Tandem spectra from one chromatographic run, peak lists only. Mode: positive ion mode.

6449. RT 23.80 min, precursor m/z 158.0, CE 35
# m/e,RelativeIntensity
141.1,2
140.1,7
139.1,14
130.0,3
129.0,3
117.0,100
116.2,5
115.0,4
114.1,2
111.1,3
107.0,26
102.1,8
97.0,18
95.0,4

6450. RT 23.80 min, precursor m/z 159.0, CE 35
# m/e,RelativeIntensity
141.0,21
140.1,4
131.0,6
130.0,2
117.9,7
117.0,100
115.0,18
114.1,4
107.0,24
102.1,10
97.0,79

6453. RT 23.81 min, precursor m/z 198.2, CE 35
# m/e,RelativeIntensity
181.0,11
180.1,100
179.2,14
163.2,18
157.0,17
121.0,15
114.1,10
111.1,10
107.1,12
97.1,29
95.1,12
83.1,22
81.0,12
68.9,11

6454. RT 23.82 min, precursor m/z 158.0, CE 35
# m/e,RelativeIntensity
141.1,3
140.1,7
139.1,15
130.1,3
129.1,3
116.9,100
115.1,4
114.1,2
111.1,2
107.0,26
102.2,7
97.0,18
95.0,4

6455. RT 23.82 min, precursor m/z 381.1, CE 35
# m/e,RelativeIntensity
366.9,27
365.0,24
363.1,75
362.1,17
352.9,27
339.9,22
339.0,18
336.9,17
335.0,80
334.0,22
321.1,14
307.0,22
219.0,93
201.0,100

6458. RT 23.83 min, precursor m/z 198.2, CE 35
# m/e,RelativeIntensity
181.1,10
180.1,100
179.2,13
163.1,18
157.0,17
121.0,16
114.1,11
111.2,10
107.1,15
100.1,10
97.1,28
95.1,13
83.1,23
81.1,13

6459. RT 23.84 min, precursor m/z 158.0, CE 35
# m/e,RelativeIntensity
141.1,3
140.1,8
139.1,16
130.1,3
129.1,3
117.0,100
116.3,7
115.0,3
114.1,2
111.1,3
107.0,27
102.1,9
97.0,11
95.0,4

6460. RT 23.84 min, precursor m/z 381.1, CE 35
# m/e,RelativeIntensity
366.9,86
364.9,33
363.1,80
362.0,29
353.0,39
339.9,29
339.0,22
336.9,23
336.0,17
334.9,84
334.1,20
307.0,27
219.1,100
201.0,89

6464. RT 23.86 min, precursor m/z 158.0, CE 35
# m/e,RelativeIntensity
141.1,3
140.1,8
139.0,14
130.1,3
117.0,100
116.2,5
115.0,5
113.1,2
111.1,2
107.0,28
102.1,8
97.0,22
95.0,3

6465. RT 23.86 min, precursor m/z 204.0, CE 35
# m/e,RelativeIntensity
186.1,7
185.1,2
181.0,21
168.1,9
163.0,100
145.1,3
126.1,2
114.1,6

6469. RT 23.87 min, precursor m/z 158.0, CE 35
# m/e,RelativeIntensity
141.0,2
140.1,7
139.0,13
130.1,2
129.0,2
116.9,100
115.0,5
114.1,2
111.1,2
107.0,25
102.1,8
97.0,17
95.0,3

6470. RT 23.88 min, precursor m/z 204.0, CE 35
# m/e,RelativeIntensity
186.1,7
185.1,3
181.0,19
168.1,10
163.0,100
145.1,3
138.1,3
126.1,3
114.1,7

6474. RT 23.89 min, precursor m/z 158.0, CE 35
# m/e,RelativeIntensity
141.1,3
140.0,7
139.1,16
130.1,3
129.1,3
116.9,100
116.1,5
115.0,5
114.1,2
111.1,2
107.0,27
102.1,8
97.0,19
94.9,3

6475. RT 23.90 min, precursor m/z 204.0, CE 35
# m/e,RelativeIntensity
186.1,6
185.2,2
181.0,18
168.1,10
163.1,100
161.2,2
145.1,3
138.2,2
126.1,2
114.1,6

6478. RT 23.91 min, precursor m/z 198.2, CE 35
# m/e,RelativeIntensity
181.1,11
180.1,100
179.2,16
163.1,18
157.0,20
128.2,12
121.1,16
114.1,10
111.2,12
107.1,18
97.1,29
95.2,12
83.2,24
81.0,13

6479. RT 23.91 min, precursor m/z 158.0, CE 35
# m/e,RelativeIntensity
140.1,7
139.0,15
130.1,3
129.1,3
117.0,100
116.1,5
115.0,5
114.1,2
107.0,27
102.1,9
97.0,17
95.0,4

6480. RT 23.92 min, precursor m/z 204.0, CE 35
# m/e,RelativeIntensity
186.1,6
185.1,3
181.0,20
168.1,8
163.0,100
145.1,3
138.1,2
126.1,3
114.1,6

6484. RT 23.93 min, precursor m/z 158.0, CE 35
# m/e,RelativeIntensity
141.0,3
140.0,7
139.0,14
130.0,3
129.1,3
117.0,100
116.1,5
115.0,4
114.1,2
111.1,2
107.0,27
102.2,8
97.0,13
95.0,3

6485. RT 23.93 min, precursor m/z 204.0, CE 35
# m/e,RelativeIntensity
186.1,6
185.1,2
181.0,20
168.1,10
163.0,100
145.2,2
138.1,3
126.1,3
114.1,6

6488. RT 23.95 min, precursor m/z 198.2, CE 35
# m/e,RelativeIntensity
181.1,14
180.1,100
179.2,20
163.1,19
157.0,18
121.1,16
114.1,11
111.1,13
107.1,17
97.1,29
95.1,15
83.1,31
81.0,14
69.1,13

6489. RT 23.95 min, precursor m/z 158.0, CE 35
# m/e,RelativeIntensity
141.1,3
140.1,7
139.0,14
130.1,2
129.1,3
116.9,100
115.0,4
114.1,2
112.1,2
107.0,26
102.1,8
97.0,14
95.0,3

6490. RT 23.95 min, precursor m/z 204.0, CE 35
# m/e,RelativeIntensity
186.1,6
185.1,2
181.0,19
168.0,8
163.0,100
145.1,3
126.1,3
114.1,6

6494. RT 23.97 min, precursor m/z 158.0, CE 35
# m/e,RelativeIntensity
141.1,3
140.1,7
139.0,14
130.0,2
128.9,4
117.0,100
116.1,5
115.0,5
114.1,3
107.0,28
102.1,8
97.0,19
95.0,3

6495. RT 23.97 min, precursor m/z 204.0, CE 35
# m/e,RelativeIntensity
187.1,2
186.1,7
185.1,3
181.0,20
168.1,9
163.0,100
161.2,2
145.1,3
138.1,3
126.1,3
114.1,6

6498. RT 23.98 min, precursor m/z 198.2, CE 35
# m/e,RelativeIntensity
180.1,100
179.1,18
163.1,15
157.0,17
128.2,11
121.1,16
114.1,10
111.1,12
107.1,12
97.0,27
95.1,13
83.1,27
81.0,12
69.0,10

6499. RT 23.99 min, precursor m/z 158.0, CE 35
# m/e,RelativeIntensity
141.0,3
140.1,7
139.1,14
130.1,2
129.0,2
116.9,100
115.0,5
114.1,2
107.0,25
102.1,7
97.0,23
95.0,3

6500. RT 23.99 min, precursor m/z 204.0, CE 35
# m/e,RelativeIntensity
186.1,7
185.1,3
181.0,19
168.1,10
163.0,100
145.1,3
138.2,2
126.1,3
114.1,7

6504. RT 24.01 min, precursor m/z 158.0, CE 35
# m/e,RelativeIntensity
141.1,2
140.0,7
139.1,15
129.0,3
116.9,100
115.0,5
111.1,2
107.0,27
102.1,8
97.0,20
95.1,3

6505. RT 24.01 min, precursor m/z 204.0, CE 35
# m/e,RelativeIntensity
187.1,2
186.1,6
185.1,3
181.0,19
168.1,10
163.1,100
145.1,3
138.1,2
126.1,3
114.1,6

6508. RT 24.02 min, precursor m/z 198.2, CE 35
# m/e,RelativeIntensity
180.1,100
179.2,22
163.0,22
157.0,17
128.1,12
121.1,14
114.1,12
111.1,12
107.1,16
97.1,31
95.1,13
83.1,29
81.1,12
69.0,12

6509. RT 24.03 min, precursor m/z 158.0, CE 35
# m/e,RelativeIntensity
141.0,3
140.0,7
139.1,15
130.0,2
129.0,3
117.0,100
116.1,5
115.0,3
114.1,2
111.1,2
107.0,27
102.1,7
97.0,10
94.9,4

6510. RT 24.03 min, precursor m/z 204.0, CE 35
# m/e,RelativeIntensity
186.1,6
185.2,3
181.0,20
168.1,10
163.0,100
145.1,2
138.1,2
126.1,3
114.1,6

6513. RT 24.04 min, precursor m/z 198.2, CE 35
# m/e,RelativeIntensity
181.1,12
180.1,100
179.2,20
163.1,15
157.0,16
128.2,10
121.1,16
111.0,12
107.1,13
97.2,33
95.0,12
83.1,27
81.0,11
69.0,11

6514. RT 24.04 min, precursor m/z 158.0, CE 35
# m/e,RelativeIntensity
141.0,2
140.0,8
139.1,16
130.1,2
129.1,3
116.9,100
116.2,7
115.0,3
114.1,2
111.1,2
107.0,29
102.1,7
97.0,13
95.0,4

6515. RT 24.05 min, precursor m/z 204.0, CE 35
# m/e,RelativeIntensity
186.1,6
185.2,2
181.0,20
168.1,9
163.0,100
145.1,3
126.1,3
114.1,6

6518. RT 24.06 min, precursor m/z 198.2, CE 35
# m/e,RelativeIntensity
181.0,12
180.1,100
179.2,20
163.0,26
157.0,21
121.1,17
114.2,11
111.1,15
107.1,16
97.1,32
95.2,13
83.1,26
81.0,13
69.0,13

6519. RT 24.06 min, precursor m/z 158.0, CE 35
# m/e,RelativeIntensity
141.1,2
140.0,8
139.1,13
130.0,3
129.0,3
116.9,100
115.0,4
111.1,2
107.0,25
102.1,8
97.0,16
95.0,3

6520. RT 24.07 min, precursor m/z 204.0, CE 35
# m/e,RelativeIntensity
186.1,6
185.2,3
181.0,19
168.1,9
163.0,100
161.2,2
145.1,3
138.1,2
126.1,2
114.1,6

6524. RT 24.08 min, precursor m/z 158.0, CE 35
# m/e,RelativeIntensity
141.1,2
140.0,7
139.1,14
129.0,3
116.9,100
115.0,4
114.0,2
111.2,2
107.0,26
102.1,8
97.1,12
95.0,4

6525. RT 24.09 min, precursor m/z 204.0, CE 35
# m/e,RelativeIntensity
187.2,2
186.1,6
185.1,3
181.0,20
168.1,10
163.0,100
145.1,3
138.1,2
126.1,3
114.1,7

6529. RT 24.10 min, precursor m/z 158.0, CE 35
# m/e,RelativeIntensity
141.1,2
140.1,7
139.0,13
130.1,3
129.1,3
117.0,100
116.0,4
115.0,4
114.1,2
107.0,27
102.1,8
97.0,16
95.0,3

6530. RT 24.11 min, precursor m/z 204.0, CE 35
# m/e,RelativeIntensity
186.1,5
185.1,2
181.0,19
168.1,7
163.0,100
161.2,2
145.1,3
126.1,2
114.1,5

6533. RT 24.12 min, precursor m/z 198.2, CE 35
# m/e,RelativeIntensity
181.1,11
180.1,100
179.1,16
163.1,18
157.0,21
121.1,17
114.1,12
111.1,12
107.1,17
97.1,28
95.1,13
93.1,10
83.1,27
81.0,13

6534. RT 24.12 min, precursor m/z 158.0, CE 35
# m/e,RelativeIntensity
141.0,3
140.0,6
139.0,15
130.1,2
129.1,2
116.9,100
115.0,5
114.1,3
111.2,3
107.0,27
102.1,8
97.0,17
95.0,3

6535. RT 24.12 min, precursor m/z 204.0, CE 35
# m/e,RelativeIntensity
187.1,2
186.1,6
185.1,2
181.0,19
168.1,9
163.0,100
156.1,2
145.1,3
138.1,2
126.1,3
114.1,7

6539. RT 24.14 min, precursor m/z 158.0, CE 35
# m/e,RelativeIntensity
141.1,2
140.1,6
139.0,14
130.0,2
128.9,3
116.9,100
115.0,4
114.1,2
107.0,26
102.2,7
97.0,19
95.0,3

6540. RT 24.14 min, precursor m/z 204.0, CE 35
# m/e,RelativeIntensity
187.1,2
186.1,7
185.1,3
181.0,20
168.1,9
163.0,100
161.1,2
145.1,3
138.1,3
126.1,3
114.1,6

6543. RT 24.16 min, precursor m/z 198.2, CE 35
# m/e,RelativeIntensity
181.1,11
180.1,100
179.1,18
163.2,17
157.0,21
121.1,17
111.1,11
107.2,15
100.1,11
97.1,30
95.0,14
83.1,27
81.1,13
69.0,11

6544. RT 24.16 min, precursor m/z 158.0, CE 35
# m/e,RelativeIntensity
141.1,2
140.1,8
139.1,14
130.0,3
129.0,3
117.0,100
116.2,5
115.0,5
114.1,2
111.1,3
107.0,28
102.2,8
97.0,18
94.9,4

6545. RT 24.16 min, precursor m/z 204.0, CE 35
# m/e,RelativeIntensity
186.1,6
185.1,3
181.0,21
168.1,9
163.0,100
145.1,3
138.1,2
126.1,2
114.1,7

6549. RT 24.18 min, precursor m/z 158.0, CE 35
# m/e,RelativeIntensity
141.1,2
140.0,7
139.1,13
130.1,3
129.0,3
117.0,100
116.0,4
115.0,4
114.1,3
111.1,2
107.0,27
102.1,8
97.0,16
94.9,3

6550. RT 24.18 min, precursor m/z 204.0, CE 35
# m/e,RelativeIntensity
187.1,2
186.1,7
185.1,3
181.0,20
168.1,9
163.0,100
156.1,2
145.1,3
138.1,2
126.1,3
114.1,6

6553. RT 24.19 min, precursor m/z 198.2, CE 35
# m/e,RelativeIntensity
181.1,11
180.1,100
179.3,21
163.2,21
157.0,21
121.1,17
107.1,13
100.2,11
97.1,34
95.1,15
93.1,11
83.1,30
81.0,15
69.0,12

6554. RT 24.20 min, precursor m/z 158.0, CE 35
# m/e,RelativeIntensity
141.1,2
140.0,6
139.1,14
129.0,3
117.0,100
116.0,4
115.0,5
114.0,2
107.0,27
102.1,7
97.0,25
95.1,3

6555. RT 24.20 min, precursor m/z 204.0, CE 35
# m/e,RelativeIntensity
186.1,7
185.1,3
181.0,20
168.1,8
163.0,100
161.2,2
145.1,3
138.1,2
126.1,3
114.1,5

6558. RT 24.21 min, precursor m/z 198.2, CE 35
# m/e,RelativeIntensity
181.1,12
180.2,100
179.4,22
163.1,20
157.0,19
128.2,13
121.2,16
107.2,17
100.2,12
97.1,34
95.1,16
83.0,28
81.0,15
69.0,12

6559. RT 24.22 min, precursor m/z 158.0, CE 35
# m/e,RelativeIntensity
141.1,3
140.0,7
139.1,14
130.0,3
129.1,3
117.0,100
116.2,6
115.0,2
114.0,2
112.2,2
107.0,28
102.1,8
97.1,7
95.1,3

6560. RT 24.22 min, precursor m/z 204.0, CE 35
# m/e,RelativeIntensity
187.1,2
186.1,6
185.1,3
181.0,20
168.1,9
163.0,100
161.1,2
145.1,3
138.1,2
126.1,3
114.1,7

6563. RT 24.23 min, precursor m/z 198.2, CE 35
# m/e,RelativeIntensity
181.1,14
180.1,100
179.2,15
163.2,18
157.0,14
121.1,19
111.2,10
107.1,18
100.1,12
97.1,30
95.2,14
83.0,29
81.2,12
69.1,11

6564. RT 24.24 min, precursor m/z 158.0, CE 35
# m/e,RelativeIntensity
141.0,2
140.1,7
139.1,14
130.0,2
129.1,3
116.9,100
115.1,4
114.1,2
111.1,2
107.0,26
102.1,7
97.0,14
95.0,3

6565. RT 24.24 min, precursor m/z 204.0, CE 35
# m/e,RelativeIntensity
187.1,2
186.1,7
185.1,3
181.0,20
168.1,10
163.0,100
156.0,2
145.1,3
138.1,2
126.1,3
114.1,7

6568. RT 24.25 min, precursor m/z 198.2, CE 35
# m/e,RelativeIntensity
181.1,12
180.1,100
179.1,18
163.1,17
157.0,17
121.1,17
114.1,12
111.1,12
107.1,13
100.1,11
97.1,28
95.1,14
83.1,25
81.0,13

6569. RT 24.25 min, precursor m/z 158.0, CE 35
# m/e,RelativeIntensity
141.1,2
140.1,6
139.0,14
130.0,2
129.0,2
116.9,100
115.0,3
114.1,2
111.1,2
107.0,26
102.1,8
97.0,12
95.1,3

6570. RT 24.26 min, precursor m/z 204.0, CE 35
# m/e,RelativeIntensity
186.1,7
185.1,2
181.0,19
168.1,10
163.0,100
156.1,2
145.1,3
138.1,3
126.2,3
114.1,7

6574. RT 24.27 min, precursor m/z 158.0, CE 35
# m/e,RelativeIntensity
141.1,2
140.0,7
139.1,15
130.1,3
129.1,3
117.0,100
116.1,4
115.0,4
113.1,2
111.1,2
107.0,26
102.1,8
97.0,13
95.1,3

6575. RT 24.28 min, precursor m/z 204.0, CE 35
# m/e,RelativeIntensity
186.1,6
185.1,3
181.0,20
168.1,8
163.0,100
145.1,3
138.1,2
126.1,3
114.1,6

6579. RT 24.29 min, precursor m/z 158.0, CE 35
# m/e,RelativeIntensity
141.0,2
140.1,7
139.1,14
130.1,2
129.1,3
117.0,100
116.1,4
115.1,4
114.1,2
111.1,3
107.0,25
102.1,7
96.9,17
95.1,3

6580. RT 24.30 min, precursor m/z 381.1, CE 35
# m/e,RelativeIntensity
366.9,40
364.9,25
363.1,79
362.2,24
353.0,22
340.0,24
339.1,17
336.9,19
336.2,12
335.0,82
334.0,13
306.9,22
219.1,100
201.1,96

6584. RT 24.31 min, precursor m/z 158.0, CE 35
# m/e,RelativeIntensity
141.0,3
140.0,7
139.1,13
130.1,3
129.0,3
117.0,100
116.1,5
115.0,5
114.1,2
107.0,27
102.1,8
97.0,23
94.9,3

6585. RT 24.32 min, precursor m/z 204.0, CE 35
# m/e,RelativeIntensity
187.1,2
186.1,7
185.1,3
181.0,20
168.1,10
163.0,100
156.1,2
145.1,2
138.1,3
126.1,3
114.1,7

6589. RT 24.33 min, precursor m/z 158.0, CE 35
# m/e,RelativeIntensity
141.0,3
140.1,7
139.1,13
130.1,2
129.1,3
117.0,100
116.1,6
115.0,6
111.1,3
107.0,27
102.1,7
96.9,22
95.1,3

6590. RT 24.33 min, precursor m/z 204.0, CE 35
# m/e,RelativeIntensity
186.1,6
185.1,2
181.0,20
168.1,8
163.0,100
161.2,2
145.1,3
138.1,2
126.1,3
114.1,6

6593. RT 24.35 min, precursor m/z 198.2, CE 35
# m/e,RelativeIntensity
180.1,100
179.2,21
163.1,18
157.0,19
121.0,16
114.1,12
111.1,11
107.1,13
100.1,13
97.1,29
95.1,13
83.1,27
81.0,13
69.0,12

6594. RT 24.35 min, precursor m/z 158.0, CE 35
# m/e,RelativeIntensity
141.1,2
140.1,7
139.1,14
130.1,2
129.1,2
116.9,100
114.1,2
111.1,2
107.0,25
102.1,7
97.0,5
95.0,3

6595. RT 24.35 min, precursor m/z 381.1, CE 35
# m/e,RelativeIntensity
366.9,33
365.0,27
363.1,71
362.1,20
352.8,26
340.0,25
339.1,22
337.0,9
336.0,11
335.0,84
334.1,14
306.8,17
219.1,100
201.0,94

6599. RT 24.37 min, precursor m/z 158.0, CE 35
# m/e,RelativeIntensity
141.0,2
140.1,7
139.1,13
130.1,2
129.1,2
117.0,100
116.1,5
115.1,3
114.0,2
111.1,3
107.0,27
102.1,7
97.0,12
95.0,3

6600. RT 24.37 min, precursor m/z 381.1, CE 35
# m/e,RelativeIntensity
366.8,43
364.9,23
363.1,83
362.0,19
353.0,22
340.0,25
339.0,18
337.0,17
335.9,12
335.0,61
334.1,12
306.9,22
219.1,100
201.0,96

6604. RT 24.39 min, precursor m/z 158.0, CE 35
# m/e,RelativeIntensity
141.0,2
140.1,7
139.0,12
130.1,3
129.1,2
117.0,100
116.2,5
115.0,4
114.0,3
111.1,3
107.0,28
102.1,8
96.9,18
95.0,3

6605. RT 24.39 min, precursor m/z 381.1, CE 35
# m/e,RelativeIntensity
366.9,19
364.9,33
363.1,83
362.1,23
352.9,26
339.9,24
339.0,15
337.0,15
336.0,11
334.9,81
334.0,19
306.9,22
219.0,100
201.0,100

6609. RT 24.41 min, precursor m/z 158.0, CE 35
# m/e,RelativeIntensity
141.0,3
140.1,7
139.0,14
130.1,2
129.0,3
117.0,100
116.2,6
115.0,4
114.1,2
111.1,2
107.0,28
102.1,8
97.0,15
94.9,3

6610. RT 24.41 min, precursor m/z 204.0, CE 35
# m/e,RelativeIntensity
186.1,7
185.1,3
181.0,20
168.1,11
163.0,100
161.2,2
145.1,3
138.1,3
126.1,3
114.1,6

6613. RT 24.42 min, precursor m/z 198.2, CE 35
# m/e,RelativeIntensity
180.1,100
179.2,20
163.1,20
157.0,18
121.1,16
114.2,13
111.1,12
107.1,16
100.1,12
97.1,31
95.1,15
83.1,30
81.1,13
69.0,12

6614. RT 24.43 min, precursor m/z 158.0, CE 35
# m/e,RelativeIntensity
141.1,3
140.1,7
139.0,12
130.1,2
129.1,2
117.0,100
116.1,5
115.0,4
114.1,2
111.1,2
107.0,27
102.1,7
97.0,13
95.1,3

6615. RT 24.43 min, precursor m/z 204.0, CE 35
# m/e,RelativeIntensity
186.1,6
185.1,3
181.0,19
168.1,8
163.0,100
145.1,3
126.1,3
114.1,6

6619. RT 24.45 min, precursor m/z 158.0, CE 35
# m/e,RelativeIntensity
141.0,2
140.0,6
139.1,12
130.0,2
129.0,2
116.8,100
115.0,4
112.2,2
107.0,27
102.1,7
97.0,13
95.1,3

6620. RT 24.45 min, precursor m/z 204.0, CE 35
# m/e,RelativeIntensity
187.1,2
186.1,7
185.1,3
181.0,19
168.1,10
163.1,100
161.2,2
145.1,3
138.0,3
126.1,3
114.1,8

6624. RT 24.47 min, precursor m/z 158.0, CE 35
# m/e,RelativeIntensity
141.1,2
140.0,6
139.0,12
130.0,3
129.1,2
116.9,100
115.0,3
114.1,2
107.0,27
102.2,7
97.0,8
95.0,3

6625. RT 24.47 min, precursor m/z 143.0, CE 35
# m/e,RelativeIntensity
125.0,32
124.2,4
121.6,5
120.0,7
115.0,5
114.1,2
102.0,100
98.0,10
97.2,6

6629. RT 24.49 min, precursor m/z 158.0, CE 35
# m/e,RelativeIntensity
141.1,3
140.1,6
139.1,15
130.1,2
129.0,2
116.9,100
115.1,3
114.0,2
111.1,2
107.0,26
102.1,8
97.0,10
95.1,3

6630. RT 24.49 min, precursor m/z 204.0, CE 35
# m/e,RelativeIntensity
187.1,2
186.1,7
185.0,3
181.0,19
168.1,10
163.0,100
161.2,2
145.1,3
138.1,3
126.1,3
114.1,7

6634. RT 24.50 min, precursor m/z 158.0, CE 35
# m/e,RelativeIntensity
140.1,8
139.0,13
129.0,3
116.8,100
115.0,4
114.1,2
111.1,2
107.0,27
102.2,8
96.9,19
95.0,3
